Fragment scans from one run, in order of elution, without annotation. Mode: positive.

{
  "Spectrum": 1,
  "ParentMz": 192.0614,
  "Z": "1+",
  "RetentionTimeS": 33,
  "mzs": [82.0136, 86.9924, 100.0240, 105.0030, 110.0083, 118.0345, 123.0135, 128.0188, 146.0293, 151.0348],
  "intensities": [4.7, 4.2, 15.8, 6.4, 13.6, 4.1, 1.1, 100.0, 15.0, 7.6]
}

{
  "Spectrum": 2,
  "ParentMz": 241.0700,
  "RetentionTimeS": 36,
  "mzs": [80.9478, 82.9448, 114.8924, 124.8970, 159.0647, 164.9202, 180.8939, 181.0466, 182.8910, 241.0675],
  "intensities": [100.0, 52.9, 3.9, 10.1, 28.6, 74.8, 46.7, 93.1, 14.9, 90.0]
}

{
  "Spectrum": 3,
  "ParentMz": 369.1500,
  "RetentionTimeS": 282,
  "mzs": [241.1221, 245.1161, 259.1320, 287.1267, 305.1376, 333.1325, 334.1332, 351.1439, 352.1406, 369.1505],
  "intensities": [55.8, 55.7, 59.2, 94.8, 91.2, 92.8, 70.5, 98.2, 80.3, 100.0]
}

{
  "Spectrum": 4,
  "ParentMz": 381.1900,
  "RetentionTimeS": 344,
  "mzs": [299.1266, 299.1627, 317.1372, 317.1741, 327.1581, 345.1692, 363.1419, 363.1803, 364.1834, 381.1875],
  "intensities": [30.1, 43.4, 37.2, 42.1, 40.4, 54.6, 45.4, 54.3, 30.0, 100.0]
}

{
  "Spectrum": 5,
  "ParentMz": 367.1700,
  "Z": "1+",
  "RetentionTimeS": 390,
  "mzs": [107.0853, 119.0853, 285.1477, 303.1586, 331.1551, 331.1861, 332.1562, 349.1641, 350.1654, 367.1726],
  "intensities": [58.3, 44.2, 61.4, 78.6, 49.9, 45.6, 54.9, 83.1, 75.9, 100.0]
}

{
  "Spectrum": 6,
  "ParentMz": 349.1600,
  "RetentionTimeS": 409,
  "mzs": [109.0646, 145.1008, 285.1475, 285.1842, 303.1577, 313.1417, 313.1783, 331.1526, 331.1896, 349.1622],
  "intensities": [18.6, 19.1, 22.3, 20.3, 27.3, 24.5, 24.6, 44.9, 39.2, 100.0]
}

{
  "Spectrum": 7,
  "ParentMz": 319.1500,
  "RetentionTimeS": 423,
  "mzs": [107.0854, 109.0647, 119.0852, 159.1165, 255.1376, 273.1478, 283.1645, 301.1423, 301.1788, 319.1520],
  "intensities": [12.9, 13.7, 15.7, 12.3, 16.8, 17.9, 12.5, 27.8, 30.3, 100.0]
}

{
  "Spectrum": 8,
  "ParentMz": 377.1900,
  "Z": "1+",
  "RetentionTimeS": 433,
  "mzs": [81.0697, 93.0698, 95.0491, 133.1008, 135.0801, 145.1009, 313.1785, 341.1737, 359.1846, 377.1928],
  "intensities": [12.4, 13.3, 12.1, 13.1, 11.9, 12.8, 15.5, 15.3, 25.7, 100.0]
}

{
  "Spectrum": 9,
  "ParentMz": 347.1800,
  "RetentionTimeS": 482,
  "mzs": [95.0852, 135.0802, 145.1010, 176.0736, 177.0766, 283.1684, 301.1791, 311.1634, 329.1737, 347.1830],
  "intensities": [12.1, 19.5, 11.4, 16.5, 12.9, 12.8, 14.6, 13.3, 25.0, 100.0]
}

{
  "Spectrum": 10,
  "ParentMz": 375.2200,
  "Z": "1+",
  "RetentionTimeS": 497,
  "mzs": [95.0853, 105.0699, 107.0853, 119.0851, 133.1005, 159.1160, 339.1949, 357.1667, 357.2049, 375.2150],
  "intensities": [10.1, 10.7, 12.7, 10.0, 9.7, 9.4, 10.3, 10.3, 15.9, 100.0]
}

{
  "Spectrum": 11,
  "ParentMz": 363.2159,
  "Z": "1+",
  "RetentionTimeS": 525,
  "mzs": [93.0696, 95.0853, 107.0853, 111.0439, 119.0852, 133.1012, 159.1164, 285.1838, 345.2032, 363.2135],
  "intensities": [21.4, 26.9, 20.3, 20.3, 18.5, 19.1, 18.8, 18.6, 20.5, 100.0]
}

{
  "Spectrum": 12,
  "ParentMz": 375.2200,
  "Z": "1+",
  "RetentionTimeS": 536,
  "mzs": [81.0698, 95.0853, 107.0853, 109.1007, 119.0854, 121.1009, 145.1010, 159.1169, 339.1950, 357.2047],
  "intensities": [53.5, 48.6, 53.9, 51.9, 58.5, 51.8, 59.2, 48.4, 49.2, 100.0]
}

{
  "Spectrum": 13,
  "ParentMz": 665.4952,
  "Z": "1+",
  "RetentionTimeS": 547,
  "mzs": [81.0698, 107.0853, 109.0648, 121.1010, 133.1003, 137.0959, 151.0749, 163.1123, 269.9578, 665.4963],
  "intensities": [3.9, 4.9, 3.6, 6.5, 4.0, 3.7, 3.4, 3.3, 3.5, 100.0]
}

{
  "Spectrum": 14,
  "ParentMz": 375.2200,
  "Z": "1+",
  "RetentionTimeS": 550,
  "mzs": [81.0697, 95.0852, 107.0852, 109.0643, 109.1011, 119.0854, 121.1006, 145.1010, 161.0955, 357.2047],
  "intensities": [49.4, 63.9, 64.9, 52.7, 59.1, 51.9, 52.5, 52.5, 49.8, 100.0]
}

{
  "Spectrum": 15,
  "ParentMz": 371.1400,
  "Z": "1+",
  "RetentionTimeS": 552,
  "mzs": [81.0699, 107.0853, 109.1009, 119.0853, 125.0594, 145.1011, 159.1163, 183.1165, 187.1113, 253.1580],
  "intensities": [61.5, 68.2, 84.1, 76.9, 81.8, 57.9, 95.7, 62.3, 60.7, 100.0]
}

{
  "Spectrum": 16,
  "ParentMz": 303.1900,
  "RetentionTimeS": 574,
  "mzs": [81.0699, 95.0853, 107.0852, 109.1010, 133.1007, 145.1008, 170.1075, 216.1130, 285.1840, 303.1938],
  "intensities": [26.0, 29.7, 29.0, 25.2, 26.4, 28.2, 27.7, 23.9, 39.4, 100.0]
}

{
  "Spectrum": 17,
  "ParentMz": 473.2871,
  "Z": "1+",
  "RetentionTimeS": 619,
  "mzs": [81.0697, 93.0696, 95.0852, 107.0853, 109.1008, 119.0851, 121.1009, 145.1009, 147.1163, 473.2890],
  "intensities": [22.2, 23.0, 29.8, 27.2, 30.9, 23.1, 24.2, 21.4, 21.4, 100.0]
}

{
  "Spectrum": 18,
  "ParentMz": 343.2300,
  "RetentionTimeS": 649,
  "mzs": [81.0697, 95.0853, 107.0852, 147.1160, 159.1166, 171.1161, 185.1320, 199.1478, 283.2036, 343.2262],
  "intensities": [11.2, 13.4, 11.5, 10.6, 10.6, 11.5, 11.1, 12.9, 10.6, 100.0]
}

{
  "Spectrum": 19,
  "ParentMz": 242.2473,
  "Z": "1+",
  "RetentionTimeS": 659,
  "mzs": [78.9227, 85.1013, 110.1515, 159.9697, 167.9182, 200.1437, 200.2373, 214.1590, 242.2472],
  "intensities": [1.4, 1.5, 1.1, 1.8, 1.3, 1.6, 1.4, 2.0, 100.0]
}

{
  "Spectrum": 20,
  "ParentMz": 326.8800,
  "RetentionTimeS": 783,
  "mzs": [90.9764, 158.9637, 190.9008],
  "intensities": [100.0, 15.0, 1.2]
}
